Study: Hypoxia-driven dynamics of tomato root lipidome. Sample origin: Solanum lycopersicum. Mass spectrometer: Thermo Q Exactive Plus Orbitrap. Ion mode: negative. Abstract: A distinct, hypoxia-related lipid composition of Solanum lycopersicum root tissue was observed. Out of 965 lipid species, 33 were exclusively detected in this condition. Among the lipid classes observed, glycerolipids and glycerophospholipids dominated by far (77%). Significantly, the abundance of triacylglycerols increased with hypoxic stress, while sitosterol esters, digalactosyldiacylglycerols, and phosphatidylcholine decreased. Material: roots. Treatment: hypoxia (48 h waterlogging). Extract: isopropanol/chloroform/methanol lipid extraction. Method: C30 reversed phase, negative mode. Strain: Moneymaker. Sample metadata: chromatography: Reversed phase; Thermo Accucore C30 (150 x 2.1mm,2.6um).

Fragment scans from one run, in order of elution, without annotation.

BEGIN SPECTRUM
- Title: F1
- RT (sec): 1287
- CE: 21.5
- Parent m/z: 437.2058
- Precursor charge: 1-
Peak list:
(68.994,0.09)
(112.984,1.00)
END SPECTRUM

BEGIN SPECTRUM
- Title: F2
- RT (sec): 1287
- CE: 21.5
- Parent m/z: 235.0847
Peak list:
(90.932,0.62)
(102.932,0.39)
(103.918,0.22)
(106.927,0.36)
(128.984,0.26)
(145.016,1.00)
(146.959,0.63)
(173.012,0.23)
(202.939,0.54)
(219.276,0.29)
END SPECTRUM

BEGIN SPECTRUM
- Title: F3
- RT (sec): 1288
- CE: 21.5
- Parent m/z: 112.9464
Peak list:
(68.994,1.00)
END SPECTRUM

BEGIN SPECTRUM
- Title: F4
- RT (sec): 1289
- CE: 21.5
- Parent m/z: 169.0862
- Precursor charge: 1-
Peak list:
(71.049,0.08)
(97.064,0.07)
(125.060,0.08)
(125.096,1.00)
(169.086,0.39)
END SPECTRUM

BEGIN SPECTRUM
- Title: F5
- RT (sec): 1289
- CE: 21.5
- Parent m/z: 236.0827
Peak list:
(91.930,0.22)
(103.919,0.28)
(174.009,0.33)
(176.024,0.90)
(178.040,1.00)
(190.927,0.08)
(194.035,0.12)
(203.940,0.19)
(204.942,0.09)
(236.083,0.23)
END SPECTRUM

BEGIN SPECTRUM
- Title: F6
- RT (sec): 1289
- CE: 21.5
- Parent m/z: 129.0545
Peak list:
(70.966,1.00)
(74.052,0.19)
(85.028,0.52)
(85.072,0.19)
(99.924,0.53)
(101.023,0.26)
(118.888,0.22)
(129.054,0.21)
END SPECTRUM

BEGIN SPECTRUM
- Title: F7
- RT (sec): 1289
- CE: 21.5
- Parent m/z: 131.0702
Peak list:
(51.971,0.07)
(54.914,0.07)
(71.032,0.39)
(85.064,0.25)
(87.044,0.65)
(99.924,0.49)
(101.060,0.09)
(113.925,1.00)
(121.026,0.07)
(131.070,0.51)
END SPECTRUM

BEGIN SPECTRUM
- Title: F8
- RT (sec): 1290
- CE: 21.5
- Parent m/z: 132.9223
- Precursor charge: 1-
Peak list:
(100.932,0.08)
(115.919,1.00)
(132.922,0.18)
END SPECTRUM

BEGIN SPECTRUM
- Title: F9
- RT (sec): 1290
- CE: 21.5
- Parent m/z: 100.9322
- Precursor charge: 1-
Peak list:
(99.924,0.30)
(100.895,0.01)
(100.903,0.01)
(100.925,0.37)
(100.932,1.00)
(100.965,0.01)
(101.023,0.01)
END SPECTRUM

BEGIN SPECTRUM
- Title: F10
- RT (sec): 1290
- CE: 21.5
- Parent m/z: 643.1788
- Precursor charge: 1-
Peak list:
(100.932,0.21)
(115.919,0.48)
(158.975,1.00)
END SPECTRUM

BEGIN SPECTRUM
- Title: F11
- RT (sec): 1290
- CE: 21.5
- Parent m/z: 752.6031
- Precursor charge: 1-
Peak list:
(68.994,0.12)
(112.984,1.00)
END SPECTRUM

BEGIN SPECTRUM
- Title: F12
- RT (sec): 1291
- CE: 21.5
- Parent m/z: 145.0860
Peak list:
(70.998,0.04)
(83.049,0.06)
(99.924,0.05)
(100.932,0.54)
(101.059,0.07)
(101.933,0.05)
(115.919,1.00)
(116.920,0.10)
(116.928,0.05)
(145.086,0.05)
END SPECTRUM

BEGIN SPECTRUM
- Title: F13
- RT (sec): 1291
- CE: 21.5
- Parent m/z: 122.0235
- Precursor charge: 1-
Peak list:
(94.028,0.29)
(96.914,0.05)
(122.024,1.00)
END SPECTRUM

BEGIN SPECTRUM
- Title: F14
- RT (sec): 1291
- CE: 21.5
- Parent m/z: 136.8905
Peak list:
(74.896,0.05)
(88.989,0.04)
(93.033,0.28)
(136.891,1.00)
END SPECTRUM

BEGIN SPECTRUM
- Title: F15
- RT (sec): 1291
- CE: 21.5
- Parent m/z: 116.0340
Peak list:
(99.924,1.00)
(100.924,0.05)
END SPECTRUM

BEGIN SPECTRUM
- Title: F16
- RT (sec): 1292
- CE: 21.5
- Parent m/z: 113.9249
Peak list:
(59.049,0.03)
(68.994,0.79)
(69.998,0.76)
(97.930,0.12)
(113.925,1.00)
END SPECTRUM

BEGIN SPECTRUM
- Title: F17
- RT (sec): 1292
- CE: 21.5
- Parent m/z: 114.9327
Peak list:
(68.994,0.26)
(97.930,0.11)
(99.924,0.51)
(114.933,1.00)
END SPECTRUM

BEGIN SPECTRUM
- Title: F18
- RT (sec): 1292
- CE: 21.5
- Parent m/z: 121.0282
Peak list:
(53.307,0.02)
(59.172,0.03)
(63.203,0.02)
(69.290,0.02)
(77.091,0.02)
(86.150,0.02)
(87.461,0.02)
(94.028,0.03)
(97.269,0.08)
(121.028,1.00)
END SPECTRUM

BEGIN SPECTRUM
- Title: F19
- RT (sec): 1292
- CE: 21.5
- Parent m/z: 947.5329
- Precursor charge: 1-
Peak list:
(214.048,0.07)
(270.967,0.06)
(535.212,0.10)
(537.379,0.08)
(579.201,0.43)
(593.286,0.09)
(595.306,0.35)
(611.299,0.16)
(639.296,1.00)
(855.522,0.58)
END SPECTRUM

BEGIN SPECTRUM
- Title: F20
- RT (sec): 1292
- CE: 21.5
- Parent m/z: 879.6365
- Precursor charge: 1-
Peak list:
(251.033,0.93)
(414.387,0.78)
(484.768,0.97)
(503.524,1.00)
(597.963,0.97)
END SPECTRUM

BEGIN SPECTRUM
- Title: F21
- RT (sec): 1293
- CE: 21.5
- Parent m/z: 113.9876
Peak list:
(59.049,0.05)
(68.994,1.00)
(69.998,0.91)
(70.028,0.04)
(97.930,0.16)
(113.988,0.19)
END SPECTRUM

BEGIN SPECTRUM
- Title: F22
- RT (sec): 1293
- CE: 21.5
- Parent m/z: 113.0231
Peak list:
(68.994,1.00)
END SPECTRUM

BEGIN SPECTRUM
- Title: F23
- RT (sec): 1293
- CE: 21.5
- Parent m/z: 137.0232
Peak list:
(63.978,0.10)
(93.033,0.78)
(108.020,0.12)
(111.854,0.12)
(137.023,1.00)
END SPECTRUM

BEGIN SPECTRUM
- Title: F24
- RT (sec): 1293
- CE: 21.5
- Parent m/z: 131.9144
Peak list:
(99.924,0.08)
(100.932,0.06)
(115.919,1.00)
END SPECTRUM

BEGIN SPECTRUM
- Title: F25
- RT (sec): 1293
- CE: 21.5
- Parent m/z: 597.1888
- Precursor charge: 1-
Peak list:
(100.932,0.15)
(112.984,0.12)
(115.919,0.46)
(158.975,1.00)
(288.012,0.04)
END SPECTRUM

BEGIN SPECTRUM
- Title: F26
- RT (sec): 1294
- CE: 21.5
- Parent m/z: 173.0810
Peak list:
(59.012,0.08)
(99.924,0.08)
(100.932,0.04)
(111.080,0.54)
(115.920,0.07)
(116.927,0.10)
(127.112,0.06)
(129.055,0.05)
(129.091,0.05)
(173.081,1.00)
END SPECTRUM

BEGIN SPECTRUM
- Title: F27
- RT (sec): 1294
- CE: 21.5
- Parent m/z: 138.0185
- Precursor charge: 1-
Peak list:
(64.001,0.02)
(108.020,0.10)
(111.007,0.04)
(138.018,1.00)
END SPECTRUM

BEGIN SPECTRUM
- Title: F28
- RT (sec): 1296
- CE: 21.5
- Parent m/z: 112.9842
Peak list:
(68.994,1.00)
(112.984,0.09)
END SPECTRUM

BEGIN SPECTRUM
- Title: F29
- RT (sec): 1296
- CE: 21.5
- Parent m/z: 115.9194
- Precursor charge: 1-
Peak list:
(99.924,0.11)
(115.919,1.00)
END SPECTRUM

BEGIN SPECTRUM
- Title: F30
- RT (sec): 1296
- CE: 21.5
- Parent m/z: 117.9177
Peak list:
(70.998,0.06)
(99.924,1.00)
(100.924,0.18)
(101.923,0.04)
(117.918,0.37)
END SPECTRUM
